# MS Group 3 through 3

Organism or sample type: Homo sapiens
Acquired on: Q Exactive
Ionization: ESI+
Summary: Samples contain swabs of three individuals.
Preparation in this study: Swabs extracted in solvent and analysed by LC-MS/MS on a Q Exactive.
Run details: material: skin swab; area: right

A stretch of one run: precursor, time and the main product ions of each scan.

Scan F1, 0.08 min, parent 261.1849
30-100% at m/z 261.1848,149.0234.
5-30% at m/z 244.0939,205.1234,81.0708.
0-5% at m/z 153.8401,135.1733,127.1606,125.8863.

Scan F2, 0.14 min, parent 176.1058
30-100% at m/z 176.1058,135.0794,134.0713.
5-30% at m/z 149.0610,136.0841,121.1022,108.0696,95.0617,94.0530,93.0457,88.0229,87.0451,86.0249,82.0539.
0-5% at m/z 161.0838,151.0415,150.0557,149.0968,107.0866,88.0181.

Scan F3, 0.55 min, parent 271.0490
30-100% at m/z 191.0228,173.0122.
5-30% at m/z 271.0467,174.0158,155.0015,147.0329,129.0225.
0-5% at m/z 239.0887,209.0330,192.0265,175.0282,168.1384,167.0706,127.0866,127.0390,116.0709,112.0873,99.0446,97.0650,97.0287,95.0495,85.0652,85.0290.

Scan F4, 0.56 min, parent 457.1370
30-100% at m/z 457.1326.
5-30% at m/z 237.0285,219.0175,166.0861,140.0682,120.0809.
0-5% at m/z 359.0722,342.0671,341.0571,317.0889,317.0558,297.1497,241.1077,215.0252,201.0082,191.0227,181.0514,173.0118,169.0492,167.0920,156.0777,147.0781,142.0788,137.0611,116.0722,98.9762,85.0295.

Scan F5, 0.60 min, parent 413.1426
30-100% at m/z 413.1428,282.1444,166.0863,136.0506,120.0811.
5-30% at m/z 280.1309,251.0924,246.1235,169.0994,167.0918,148.0524,140.0701,121.0857.
0-5% at m/z 301.1472,283.1508,282.0856,250.0857,205.0493,187.1093,184.0755,151.0774,141.1032,137.0610,136.0768,129.0920,104.1084,103.0558,87.0453.

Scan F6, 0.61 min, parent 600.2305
30-100% at m/z 166.0863,120.0810.
5-30% at m/z 167.0898,121.0846.
0-5% at m/z 149.0615,131.0507,103.0558.

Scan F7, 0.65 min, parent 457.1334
30-100% at m/z 457.1313.
5-30% at m/z 166.0884,156.0771,140.0683,120.0824.
0-5% at m/z 348.7202,325.0938,278.1431,260.1072,245.1153,241.1073,239.0915,229.0187,225.0720,217.0190,167.1187,155.0835,141.0730,126.8618,123.0455,116.0723,110.0724,97.1344,86.0979,85.0297.

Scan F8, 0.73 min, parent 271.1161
30-100% at m/z 271.1151.
5-30% at m/z 254.1429,253.1100,249.0453,247.0263,239.0925,231.0318,229.0166,213.0210,201.9825,201.0238,177.0678,167.0704,165.0927,165.0568,144.0674,132.1036,123.0819,116.0723,112.0884,109.0663,99.0456,97.0662,95.0506,87.0454,85.0296,84.0457,81.0712.

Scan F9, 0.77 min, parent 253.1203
30-100% at m/z 253.1194,235.1078,121.0399.
5-30% at m/z 236.1109,97.0653.
0-5% at m/z 237.1162,237.0777,235.0853,235.0752,231.0323,230.9957,217.0977,213.0242,201.0214,196.1094,175.0887,159.0553,139.0501,123.0456,113.9651,95.0497.

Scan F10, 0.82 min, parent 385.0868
30-100% at m/z 252.0727,140.0700.
5-30% at m/z 336.8549,253.0776,234.1241,229.0405,224.1297,215.0603,199.0972,192.0548,187.0292,147.0459,136.0635,85.0293.
0-5% at m/z 191.9889,184.0751,184.0380,178.1232,162.0788,157.0513,147.9807,142.0970,138.9077,109.0664,84.0823.

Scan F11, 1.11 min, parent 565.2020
30-100% at m/z 205.0972,188.0706.
5-30% at m/z 189.0740,146.0601.
0-5% at m/z 565.2000,206.1037,188.0473,159.0938,144.0805,118.0665.

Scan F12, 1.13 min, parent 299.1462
30-100% at m/z 299.1461.
5-30% at m/z 281.1416,239.1268,114.0918.
0-5% at m/z 281.1061,241.1088,225.1118,199.0964,165.0927,139.0403,137.0609,136.0632,133.0869,127.0768,125.0609,123.0434,115.0961,112.0887,111.0816,109.0660,103.0403,100.0772,99.0455,95.0868,95.0502,93.0710,89.0611,87.0452.

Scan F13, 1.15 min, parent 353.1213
30-100% at m/z 353.1208.
5-30% at m/z 185.0421.
0-5% at m/z 335.1182,318.6576,244.9751,233.9039,191.0699,177.0917,163.0403,159.1428,145.0505,140.0695,131.0350,127.0404,114.0924,113.0171,104.1080,103.0400,99.0454,85.0295,84.0820.

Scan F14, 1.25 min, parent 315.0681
30-100% at m/z 315.0684,149.0619,105.0352.
5-30% at m/z 297.1361,233.0305,215.0191,175.0989,155.0723,150.0653,141.0929,130.1244,123.0457,99.0456,87.0456,84.0821.
0-5% at m/z 297.1703,183.1031,181.0864,165.0567,147.0463,135.0817,123.0817,116.0721,106.0384,97.0662,95.0868,95.0501,83.0503.

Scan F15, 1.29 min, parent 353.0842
30-100% at m/z 353.0892.
5-30% at m/z 287.0521,147.0455,143.1197,140.0699,131.0343.
0-5% at m/z 337.1324,219.0644,184.0746,181.1626,181.0513,163.0403,127.0399,123.0455,104.1084,86.0979,85.0296.

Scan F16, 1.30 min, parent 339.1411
30-100% at m/z 339.1413,147.0440.
5-30% at m/z 323.1526,208.1084,190.0999,148.0493.
0-5% at m/z 323.1169,321.1441,281.1032,262.0612,230.9698,181.0855,181.0516,119.0502,97.0653,97.0075,91.0553,85.0838,81.0710.

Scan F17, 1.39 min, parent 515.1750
30-100% at m/z 515.1738.
5-30% at m/z 317.0839.
0-5% at m/z 383.1385,350.1986,344.1800,318.0912,283.1573,221.0789,220.0734,193.0513,147.0457,140.0700,123.0454,93.0906.

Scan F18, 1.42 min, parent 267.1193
30-100% at m/z 245.0107.
5-30% at m/z 263.0214,251.1264,251.0902,246.0143,233.0838,227.0042,209.1199,209.0817,209.0604,207.1024,191.1089,191.0704,179.0723,167.0704,125.0612,123.0822,123.0457,121.0665,111.0821,109.0663,107.0871,99.0455,97.0662,95.0505,93.0714,81.0712.
0-5% at m/z 249.1123.

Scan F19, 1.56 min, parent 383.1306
30-100% at m/z 383.1289,252.1340.
5-30% at m/z 257.0738,234.1238,221.0782,220.0709,140.0683.
0-5% at m/z 253.1399,252.1106,239.0604,223.0973,185.0446,184.0755,183.1154,183.1018,173.1474,166.0880,165.0917,165.0563,163.0401,150.0674,144.0666,139.0403,136.0518,127.0397,123.0456,109.1027,99.0452.

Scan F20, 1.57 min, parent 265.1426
30-100% at m/z 247.1329,229.1225,217.1221,203.1066,201.1274,193.0886,187.1118,175.1117,175.0755,173.1325,173.0962,165.0910,161.0962,159.1168,159.0806,157.1013,147.0805,145.1012,135.0806,131.0857,123.0808,121.0650,120.0811,119.0858,111.0444,109.0652,105.0703,95.0497.

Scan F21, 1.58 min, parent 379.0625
30-100% at m/z 379.0627,233.0268,147.0440.
5-30% at m/z 234.0343,199.0994,181.0861,169.0262,167.0712,127.0407,85.0296.
0-5% at m/z 267.0367,257.0720,233.0055,223.0960,218.0402,182.0913,177.0542,170.0308,148.0489,140.0699,139.0399,137.0616,123.0457,119.0509,101.0611,99.0452,97.0294,95.0505.

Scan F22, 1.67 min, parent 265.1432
30-100% at m/z 265.1471,247.1325,229.1223,203.1066,201.1271,193.0857,187.1116,175.1115,175.0754,165.0910,161.0960,159.1169,159.0805,147.0804,145.1013,135.0806,131.0856,131.0339,121.0651,119.0858,109.0652,99.0444,95.0497,93.0704.
5-30% at m/z 207.1006,173.0964,123.0806,105.0702.

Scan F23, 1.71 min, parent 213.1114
30-100% at m/z 213.1100,195.1015,155.1067,153.0910,149.0962,135.0806,109.0651,107.0860,95.0860,93.0704,81.0705.
5-30% at m/z 197.1170,177.0911,167.1069,167.0701,151.0754,131.0857,129.0547,127.1119,125.0963,125.0600,111.0808,111.0444,101.0239,99.0445,95.0497,85.0654,83.0498.

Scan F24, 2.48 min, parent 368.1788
30-100% at m/z 236.1393,218.1288.
5-30% at m/z 237.1427,219.1322,148.0505.
0-5% at m/z 368.1751,351.2150,351.1772,99.0446.

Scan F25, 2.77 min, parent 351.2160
30-100% at m/z 351.2199.
5-30% at m/z 335.1876,333.2111,333.1722,293.1732,236.1391,209.1171,195.1013,183.1016,167.1066,165.0909,153.0910,149.0960,139.0754,135.0804,133.1011,125.0962,125.0600,123.0806,121.1013,119.0857,109.0651,107.0859,101.0601,99.0445,95.0860,95.0496,93.0703.

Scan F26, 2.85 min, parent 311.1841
30-100% at m/z 311.1824,151.0390.
5-30% at m/z 293.1791,209.1172,191.1067,163.1117,155.1067,153.0910,149.0961,141.0910,135.0805,133.1012,127.0756,125.0963,125.0599,123.0807,121.1014,119.0857,111.0808,109.1015,109.0651,107.0859,99.0445,97.0653,95.0860,95.0496,93.0704,81.0706.

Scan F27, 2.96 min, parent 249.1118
30-100% at m/z 249.1157.
5-30% at m/z 231.1016,204.0781,189.0911,187.0753,161.0962,159.0804,157.0649,156.9955,145.1012,131.0856,129.0701,105.0338,99.0445.
0-5% at m/z 233.1534,191.1062,173.0963,171.0803,163.1116,135.0805,133.1012,123.0806,121.0649,119.0857,109.0651,107.0859,105.0702,93.0703.

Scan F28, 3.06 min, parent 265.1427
30-100% at m/z 265.1420,249.1522,109.0652,99.0446.
5-30% at m/z 249.1156,247.1373,231.1381,209.1171,205.1223,191.1065,189.1275,173.0597,167.1067,161.0962,159.1167,149.0963,147.0805,145.1013,135.0806,123.0807,121.1014,119.0857,107.0859,105.0704,95.0861,95.0497,93.0704,85.0654.

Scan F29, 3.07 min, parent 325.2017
30-100% at m/z 325.2040,307.1952,289.1844,205.1222,183.1017,163.1117,149.0962,135.0806,127.0755,125.0962,123.0807,119.0858,109.0651,107.0859,99.0445,95.0861,95.0496,93.0704,81.0705.
5-30% at m/z 153.0909,137.0960,137.0597,121.1014,111.0808,99.0809,97.0653,85.0654,83.0497.

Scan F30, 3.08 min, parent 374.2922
30-100% at m/z 293.2154,293.1795,275.2048,267.1589,211.1724,211.1329,167.1068,155.1066,153.0912,149.0962,141.0910,137.0599,127.1118,127.0755,125.0963,123.0807,119.0856,111.0808,109.1015,109.0651,107.0859,99.0445,97.0653,95.0860,95.0497,93.0704,85.0654,81.0705.

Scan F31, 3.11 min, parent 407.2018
30-100% at m/z 407.2026.
5-30% at m/z 391.2103,389.1915,251.1252,125.0961,123.0806,109.0651,107.0859,99.0445.
0-5% at m/z 179.0705,165.0909,163.1118,153.0909,151.0753,149.0962,141.0927,135.0806,127.0755,121.1014,111.0807,97.0653,95.0860,95.0496,93.0704,89.0602,85.0655,83.0498,81.0704.

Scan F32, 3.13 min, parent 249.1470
30-100% at m/z 249.1501.
5-30% at m/z 233.1531,231.1376,191.1064,189.1274,175.1116,173.0963,171.1168,163.1118,149.0962,147.1169,145.1012,135.0805,133.1013,131.0857,123.0807,121.1014,121.0651,119.0859,109.0651,107.0859,105.0702,99.0445,95.0860,95.0496,93.0704,85.0654,81.0705.

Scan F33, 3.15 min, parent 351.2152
30-100% at m/z 351.2200.
5-30% at m/z 333.2101,293.1714,123.0806,109.0651,99.0445.
0-5% at m/z 335.1891,251.1257,183.1017,167.1066,165.0911,153.0911,149.0962,145.1012,135.0806,133.1012,127.0753,125.0963,125.0600,121.1014,119.0857,111.0806,107.0858,95.0859,95.0496,93.0704,85.0653,81.0705.

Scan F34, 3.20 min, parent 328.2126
30-100% at m/z 265.1436,183.1017,155.1067,153.0911,149.0960,137.0962,137.0598,135.0804,127.1119,127.0755,125.0963,125.0600,123.0806,121.1014,119.0857,111.0807,109.1014,109.0652,107.0860,99.0809,99.0445,97.0652,95.0860,95.0496,93.0704,85.0653,83.0497,81.0705.

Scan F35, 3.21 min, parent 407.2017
30-100% at m/z 407.2023.
5-30% at m/z 391.2095,389.1923,165.0909,149.0962,125.0963,123.0806,109.0652,107.0859,99.0445,95.0496,93.0704.
0-5% at m/z 335.1826,251.1251,201.1276,181.0495,163.1117,153.0911,145.1011,135.0805,127.0756,121.1014,119.0856,111.0806,97.0653,95.0860,85.0654,83.0497.

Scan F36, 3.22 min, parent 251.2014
30-100% at m/z 251.2044,175.1117,133.1013,125.0963,123.0807,121.1014,119.0857,109.1015,109.0651,107.0859,105.0703,99.0445,95.0860,93.0704,85.0654,81.0705.
5-30% at m/z 233.1897,233.1539,151.1118,149.0961,147.1169,145.1012,137.0960,135.1169,135.0805,123.1171,95.0496,79.0548.

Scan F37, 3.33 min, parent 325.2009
30-100% at m/z 325.2041,291.2000,163.1118,153.0911,151.1118,137.0598,135.0805,133.1013,127.1119,125.0963,123.0807,121.1014,119.0858,111.0807,109.1016,109.0652,107.0859,107.0495,105.0702,99.0809,99.0445,97.0653,95.0860,95.0496,93.0704,83.0498,81.0705,76.0400.

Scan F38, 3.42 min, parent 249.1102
30-100% at m/z 249.1139.
5-30% at m/z 233.1532,231.1382,191.1065,173.0961,149.0961,147.1167,145.1013,135.0807,133.1013,131.0856,123.0807,121.1014,121.0651,109.0651,107.0859,107.0495,105.0704,99.0445,93.0704,85.0654.
0-5% at m/z 189.1274,189.0908,159.0804,119.0858,95.0861,95.0496,81.0704.

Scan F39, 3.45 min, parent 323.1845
30-100% at m/z 323.1821,135.0805,99.0445.
5-30% at m/z 307.1950,305.1790,289.1841,163.1117,161.0959,157.0496,153.0909,151.0754,149.0961,137.0960,133.1013,125.0962,123.0806,121.0649,119.0858,111.0807,109.1015,109.0651,107.0858,97.0652,95.0860,95.0496,93.0704,83.0497,81.0705.

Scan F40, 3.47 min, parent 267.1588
30-100% at m/z 267.1616,249.1483,231.1378,209.1173,191.1066,189.1272,183.1017,181.1224,163.1118,149.0961,147.1169,145.1012,133.1012,123.0806,121.1014,119.0855,111.0807,109.1016,109.0652,107.0859,105.0703,101.0601,99.0445,97.0652,95.0860,93.0704,85.0653,81.0705.

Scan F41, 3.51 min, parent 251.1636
30-100% at m/z 251.1622.
5-30% at m/z 247.0853,235.1689,233.1534,175.1117,169.1222,151.1118,149.0963,147.1169,145.1013,135.0805,133.1013,131.0857,125.0963,123.0806,121.1014,119.0858,111.0808,109.1015,109.0652,107.0859,105.0703,99.0445,95.0860,95.0496,93.0704,85.0654,81.0705.

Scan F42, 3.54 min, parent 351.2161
30-100% at m/z 351.2144.
5-30% at m/z 333.2051,315.1948,293.1743,251.1254,209.1171,195.1015,183.1016,167.1065,165.0910,149.0962,137.0962,127.0756,125.0963,125.0599,123.0807,121.1015,119.0859,111.0808,109.1016,109.0651,107.0859,99.0445,95.0860,93.0704.
0-5% at m/z 189.1273,139.0756,135.0805.

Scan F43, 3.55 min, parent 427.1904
30-100% at m/z 427.1928.
5-30% at m/z 267.1245,227.1279,211.0947,189.1146,183.1015,183.0630,177.0547,167.0702,165.0912,149.0961,139.0754,135.0806,127.0755,125.0963,123.0806,123.0442,111.0807,109.0651,107.0859,99.0445,97.1017,97.0652,95.0861,95.0496,93.0704,83.0497,81.0705.

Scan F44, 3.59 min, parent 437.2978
30-100% at m/z 437.2949.
5-30% at m/z 419.2868,125.0964,123.0806,99.0446.
0-5% at m/z 321.1676,195.0630,165.0909,163.1114,153.0911,151.0755,149.0961,137.0598,135.0804,133.1015,127.0757,123.0425,121.1015,119.0857,111.0809,109.1015,109.0652,107.0859,105.0704,95.0861,95.0497,93.0705,81.0706.

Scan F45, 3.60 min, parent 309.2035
30-100% at m/z 291.2001,267.1015,235.0753,205.1223,163.1116,162.0676,161.0597,149.0962,147.0804,147.0442,137.0598,133.0649,127.0755,125.0963,123.0806,121.1014,119.0858,109.1015,109.0651,107.0859,107.0495,105.0703,99.0445,95.0860,93.0704,85.0654,83.0498,81.0705.

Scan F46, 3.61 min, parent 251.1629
30-100% at m/z 251.1621.
5-30% at m/z 233.1531,215.1430,175.1117,169.1223,151.1118,149.0961,147.1168,133.1013,125.0963,123.0807,111.0808,109.0651,107.0859,105.0703,99.0445,95.0860,93.0704,85.0654,81.0705.
0-5% at m/z 191.1430,173.1325,157.1011,145.1013,135.0805,119.0858,113.0600,109.1015.

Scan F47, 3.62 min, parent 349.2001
30-100% at m/z 349.1986.
5-30% at m/z 333.2051,293.1745,183.1018,175.0731,149.0959,125.0962,123.0807,109.0651,107.0859,101.0601,99.0445,95.0860.
0-5% at m/z 315.1951,233.1149,209.1168,190.0965,189.1273,167.1064,165.0911,135.0806,133.0628,125.0599,121.1015,119.0858,111.0808,93.0704,81.0705.

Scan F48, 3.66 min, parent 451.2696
30-100% at m/z 451.2678,335.1826.
5-30% at m/z 433.2572,393.2246,377.1930,336.1859,309.1669,251.1252.
0-5% at m/z 434.2612,394.2281,375.2130,349.1985,291.1562,183.1017,167.0693,165.0903,151.0739,137.0597,133.1011,125.0962,123.0806,109.0636,107.0845,99.0431,95.0847,95.0483,93.0690,81.0692.

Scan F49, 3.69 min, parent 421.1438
30-100% at m/z 421.1454.
5-30% at m/z 125.0962,123.0806,109.1017,109.0651,107.0860,99.0445,95.0861,95.0496.
0-5% at m/z 229.1471,167.0701,165.0911,153.0911,149.0962,137.0962,137.0596,135.0806,133.1011,127.0754,123.0437,121.1014,119.0857,111.0807,97.0652,93.0704,85.0654,83.0498,81.0705.

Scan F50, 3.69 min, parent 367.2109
30-100% at m/z 367.2150.
5-30% at m/z 349.2054,183.1017,167.1069,165.0911,163.1116,161.0961,149.0961,137.0961,135.0806,133.1013,125.0961,125.0599,123.0807,121.1014,119.0857,111.0807,109.1016,109.0651,107.0858,101.0601,99.0445,97.0652,95.0860,95.0497,93.0704,83.0497,81.0706.

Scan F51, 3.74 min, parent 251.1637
30-100% at m/z 251.1676,233.1535,175.1118,169.1223,151.1118,133.1013,125.0963,123.0807,109.1015,109.0652,107.0859,99.0445,95.0860,93.0704,85.0654,81.0705.
5-30% at m/z 215.1434,173.1323,157.1011,149.0962,147.1169,145.1012,135.0805,121.1015,119.0858,111.0807,105.0702,95.0496.
